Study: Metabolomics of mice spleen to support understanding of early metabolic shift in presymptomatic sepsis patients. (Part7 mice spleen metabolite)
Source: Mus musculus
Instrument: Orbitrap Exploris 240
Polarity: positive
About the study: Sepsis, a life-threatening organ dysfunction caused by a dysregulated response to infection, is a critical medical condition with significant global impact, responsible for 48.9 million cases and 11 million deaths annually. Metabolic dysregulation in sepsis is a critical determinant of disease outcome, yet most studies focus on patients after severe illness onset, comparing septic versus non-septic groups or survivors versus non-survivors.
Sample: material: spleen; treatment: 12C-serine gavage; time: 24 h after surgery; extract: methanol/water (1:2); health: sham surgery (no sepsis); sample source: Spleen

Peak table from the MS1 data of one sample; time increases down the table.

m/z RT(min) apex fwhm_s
674.081 6.54 3.6e5 3
487.290 6.54 3.2e5 4
642.833 6.55 2.3e6 3
642.583 6.55 1.9e6 3
451.219 6.55 1.4e6 6
617.338 6.55 9.8e5 3
702.587 6.55 9.3e5 3
381.724 6.55 8.9e5 3
631.717 6.55 8.6e5 3
856.440 6.55 8.1e5 3
551.688 6.55 8.1e5 3
702.838 6.55 8.0e5 3
694.603 6.55 8.0e5 3
551.889 6.55 6.4e5 3
925.801 6.55 5.8e5 3
76.568 6.55 5.0e5 3
449.239 6.55 4.2e5 3
784.147 6.55 3.3e5 4
580.294 6.56 2.1e6 3
285.124 6.56 1.5e6 3
320.161 6.56 1.1e6 3
590.969 6.56 8.0e5 3
485.251 6.56 7.7e5 3
659.033 6.56 5.7e5 3
345.213 6.56 4.8e5 5
372.202 6.56 4.4e5 3
503.324 6.56 3.8e5 3
651.917 6.57 1.5e6 3
334.176 6.57 1.5e6 3
557.649 6.57 1.5e6 3
347.171 6.57 1.3e6 3
369.153 6.57 1.2e6 3
434.947 6.57 1.1e6 3
575.778 6.57 1.1e6 3
364.187 6.57 8.4e5 10
716.047 6.57 7.2e5 3
201.123 6.57 4.9e5 8
260.160 6.58 2.7e6 3
332.218 6.58 2.6e6 3
120.081 6.58 2.6e6 3
540.259 6.58 2.3e6 3
282.142 6.58 1.8e6 3
132.102 6.58 1.6e6 3
481.302 6.58 1.6e6 3
483.238 6.58 1.2e6 2
253.152 6.58 1.1e6 3
354.200 6.58 6.8e5 3
326.148 6.58 4.0e5 3
738.399 6.59 1.7e6 3
377.185 6.59 1.2e6 3
738.149 6.59 1.2e6 2
774.171 6.59 9.9e5 3
617.965 6.59 8.0e5 3
713.383 6.59 7.9e5 3
535.540 6.59 6.9e5 3
130.086 6.59 5.6e5 3
714.053 6.59 3.8e5 3
737.719 6.59 3.7e5 3
542.799 6.59 3.3e5 3
699.418 6.61 2.5e6 3
267.168 6.61 2.4e6 3
86.096 6.61 1.9e6 3
415.219 6.61 1.4e6 3
458.309 6.61 1.4e6 3
644.909 6.61 1.4e6 3
655.396 6.61 1.3e6 4
430.275 6.61 1.1e6 3
466.948 6.61 9.2e5 3
288.192 6.61 7.7e5 5
658.816 6.61 6.1e5 3
336.192 6.61 5.9e5 4
302.207 6.61 5.5e5 4
384.190 6.61 5.3e5 3
711.378 6.61 3.3e5 4
187.108 6.61 3.1e5 7
256.166 6.62 2.0e6 3
626.822 6.62 2.0e6 3
296.158 6.62 1.8e6 3
650.706 6.62 1.5e6 3
855.798 6.62 1.0e6 3
630.805 6.62 9.5e5 3
331.989 6.62 5.7e5 3
490.286 6.62 5.5e5 3
760.408 6.62 5.1e5 3
716.893 6.62 5.1e5 5
418.551 6.62 5.1e5 3
395.263 6.62 4.8e5 3
68.925 6.62 4.4e5 3
592.837 6.62 4.1e5 3
316.223 6.63 1.8e6 3
642.100 6.63 1.5e6 3
774.301 6.63 9.5e5 4
495.767 6.63 9.1e5 3
646.774 6.63 7.1e5 4
338.205 6.63 5.1e5 3
399.260 6.63 4.4e5 5
533.994 6.63 4.3e5 3
682.343 6.63 4.2e5 3
405.214 6.63 3.8e5 5
171.101 6.63 3.1e5 7
794.920 6.63 2.9e5 5
774.445 6.64 1.4e6 3
776.733 6.64 1.3e6 3
774.587 6.64 1.2e6 4
397.748 6.64 1.0e6 3
557.329 6.64 1.0e6 4
774.730 6.64 9.6e5 5
903.350 6.64 9.6e5 4
905.686 6.64 8.0e5 5
905.854 6.64 7.2e5 3
679.643 6.64 6.4e5 5
911.678 6.64 5.6e5 3
781.730 6.64 4.9e5 3
173.128 6.64 4.6e5 4
781.587 6.64 4.6e5 3
792.025 6.64 4.0e5 6
739.375 6.64 3.6e5 3
678.014 6.64 3.5e5 3
778.165 6.64 3.2e5 3
774.159 6.64 3.2e5 3
685.887 6.64 2.9e5 4
687.885 6.65 2.4e6 3
687.634 6.65 1.7e6 3
776.447 6.65 1.3e6 5
753.722 6.65 1.0e6 3
776.303 6.65 1.0e6 3
776.589 6.65 1.0e6 5
791.739 6.65 9.2e5 3
679.517 6.65 9.2e5 3
794.028 6.65 8.9e5 3
914.019 6.65 8.5e5 3
392.218 6.65 8.5e5 5
774.874 6.65 8.4e5 3
903.182 6.65 7.9e5 4
668.873 6.65 7.9e5 3
791.882 6.65 7.2e5 3
776.875 6.65 7.1e5 3
793.740 6.65 7.1e5 4
447.227 6.65 6.7e5 3
926.031 6.65 6.7e5 4
793.597 6.65 6.7e5 3
925.862 6.65 6.6e5 3
916.845 6.65 6.3e5 3
783.732 6.65 6.2e5 3
781.872 6.65 6.2e5 3
611.297 6.65 5.7e5 2
911.850 6.65 5.5e5 3
781.447 6.65 5.3e5 3
783.589 6.65 5.3e5 3
906.021 6.65 5.2e5 3
694.774 6.65 5.1e5 3
923.361 6.65 5.0e5 3
679.768 6.65 4.8e5 3
923.527 6.65 4.6e5 4
911.961 6.65 4.5e5 3
783.447 6.65 4.4e5 3
729.577 6.65 4.2e5 3
783.876 6.65 3.8e5 4
777.019 6.65 3.0e5 3
888.007 6.65 3.0e5 3
476.307 6.66 3.0e6 3
73.704 6.66 2.3e6 3
690.290 6.66 1.9e6 4
662.347 6.66 1.9e6 3
73.760 6.66 1.8e6 3
430.303 6.66 1.5e6 3
799.926 6.66 1.5e6 3
753.865 6.66 1.4e6 3
754.008 6.66 1.4e6 3
698.849 6.66 1.4e6 3
906.158 6.66 1.2e6 3
799.675 6.66 1.1e6 3
754.151 6.66 1.0e6 3
277.118 6.66 9.6e5 3
793.886 6.66 8.8e5 4
879.341 6.66 8.5e5 3
799.426 6.66 8.1e5 3
754.294 6.66 7.4e5 5
521.782 6.66 6.8e5 3
906.493 6.66 6.8e5 3
73.816 6.66 6.7e5 3
701.280 6.66 6.7e5 3
689.788 6.66 6.7e5 3
771.302 6.66 5.9e5 4
899.685 6.66 5.6e5 3
879.174 6.66 5.3e5 5
794.171 6.66 5.1e5 4
761.008 6.66 4.9e5 3
771.446 6.66 4.8e5 3
659.758 6.66 4.8e5 3
350.206 6.66 4.7e5 3
685.311 6.66 4.6e5 3
899.853 6.66 4.3e5 4
680.371 6.66 4.0e5 3
754.437 6.66 4.0e5 3
682.305 6.66 3.7e5 3
73.703 6.66 3.5e5 4
460.529 6.66 3.1e5 3
73.758 6.66 3.1e5 3
760.864 6.66 3.0e5 3
